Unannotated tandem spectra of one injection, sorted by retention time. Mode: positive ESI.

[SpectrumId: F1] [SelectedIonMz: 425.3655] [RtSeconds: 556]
Product m/z      I(rel)
    181.079         548
    184.074         548
    197.119         483
    217.116         387
    219.072         564
    258.042         451
    265.067         387
    267.947         419
    284.326         548
    309.174         693
    341.182         597
    345.199         999
    345.853         629
    405.210         467
//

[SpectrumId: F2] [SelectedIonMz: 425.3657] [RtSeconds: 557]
Product m/z      I(rel)
    105.066         549
    115.063         600
    131.087         649
    171.942         999
    198.989         749
    240.917         699
    242.921         633
    279.962         666
    283.324         616
    342.197         933
    357.140         649
    389.145         616
    405.274         766
    423.320         766
//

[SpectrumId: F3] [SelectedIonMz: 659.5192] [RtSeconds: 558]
Product m/z      I(rel)
    140.045         421
    262.250         473
    328.312         279
    383.247         252
    434.292         273
    475.298         263
    500.488         599
    501.491         273
    505.357         268
    518.490         999
    519.499         568
    520.505         331
    594.405         263
    657.567         294
//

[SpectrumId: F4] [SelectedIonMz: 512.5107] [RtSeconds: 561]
Product m/z      I(rel)
    117.057         316
    155.169         260
    158.963         260
    184.081         265
    226.952         440
    229.225         260
    240.916         271
    256.264         999
    258.272         293
    283.261         288
    296.325         282
    347.182         260
    456.380         327
    478.496         722
//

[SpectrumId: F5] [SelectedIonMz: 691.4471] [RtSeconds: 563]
Product m/z      I(rel)
    147.121         109
    184.074         480
    226.942         109
    231.200         105
    251.091         185
    430.917         109
    435.283         115
    535.495         107
    620.394         145
    620.441         107
    631.421         125
    688.469         191
    689.492         127
    691.438         999
//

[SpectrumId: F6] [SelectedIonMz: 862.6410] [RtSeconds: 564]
Product m/z      I(rel)
    168.083         128
    184.072         999
    219.174         116
    415.176         203
    441.296         282
    471.244         215
    527.304         229
    528.294         116
    563.228         112
    581.240         114
    619.281         179
    690.925         110
    859.525         134
    860.555         268
//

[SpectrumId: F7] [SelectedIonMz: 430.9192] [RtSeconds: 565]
Product m/z      I(rel)
     90.978         210
    130.168         177
    137.100         270
    137.128         276
    158.963         999
    158.986         329
    199.031         256
    226.946         184
    263.977         237
    283.327         250
    294.206         263
    311.292         243
    328.315         237
    363.202         315
//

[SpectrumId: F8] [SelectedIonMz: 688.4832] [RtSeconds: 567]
Product m/z      I(rel)
    135.114         187
    184.071         395
    251.090         313
    252.089         197
    262.250         155
    269.104         385
    325.170         261
    334.310         154
    531.495         191
    579.317         152
    620.434         155
    631.414         331
    632.411         201
    688.475         999
//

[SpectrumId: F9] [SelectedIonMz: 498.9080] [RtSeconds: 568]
Product m/z      I(rel)
    136.114         146
    156.963         173
    158.966         427
    162.917         146
    199.202         146
    226.948         999
    226.991         154
    292.958         150
    428.734         192
    457.362         177
    484.360         158
    496.401         161
    496.871         158
    497.327         246
//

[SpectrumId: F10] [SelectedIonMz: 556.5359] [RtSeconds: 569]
Product m/z      I(rel)
    242.252          58
    256.265          74
    257.261          52
    276.161          64
    283.261         670
    284.265         103
    287.318          58
    311.292         999
    311.374          57
    312.297         239
    313.298          65
    314.302          61
    441.308          61
    554.556          55
//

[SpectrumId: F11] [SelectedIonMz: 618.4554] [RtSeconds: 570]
Product m/z      I(rel)
    112.129         118
    185.985         121
    193.078         112
    276.197         142
    335.220         112
    385.375         306
    402.375         118
    477.425         999
    477.498         215
    478.428         306
    478.538         121
    479.429         192
    509.322         131
    616.480         200
//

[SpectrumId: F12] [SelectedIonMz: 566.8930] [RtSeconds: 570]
Product m/z      I(rel)
     90.974         166
    150.030         176
    158.962         533
    158.979         157
    226.951         999
    228.233         200
    256.267         188
    283.261         239
    284.292         224
    311.296         166
    532.358         160
    532.872         185
    564.385         164
    565.358         191
//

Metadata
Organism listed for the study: Bryozoan and Tunicates
MS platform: maXis
Study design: Extracts of bryozoan and tunicate invertebrates from a reef were profiled by UPLC-MS/MS for molecular networking.
Preparation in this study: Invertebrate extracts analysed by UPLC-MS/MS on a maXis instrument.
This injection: method: UPLC-MS/MS, maXis; material: invertebrate extract (bryozoan or tunicate)
Dataset: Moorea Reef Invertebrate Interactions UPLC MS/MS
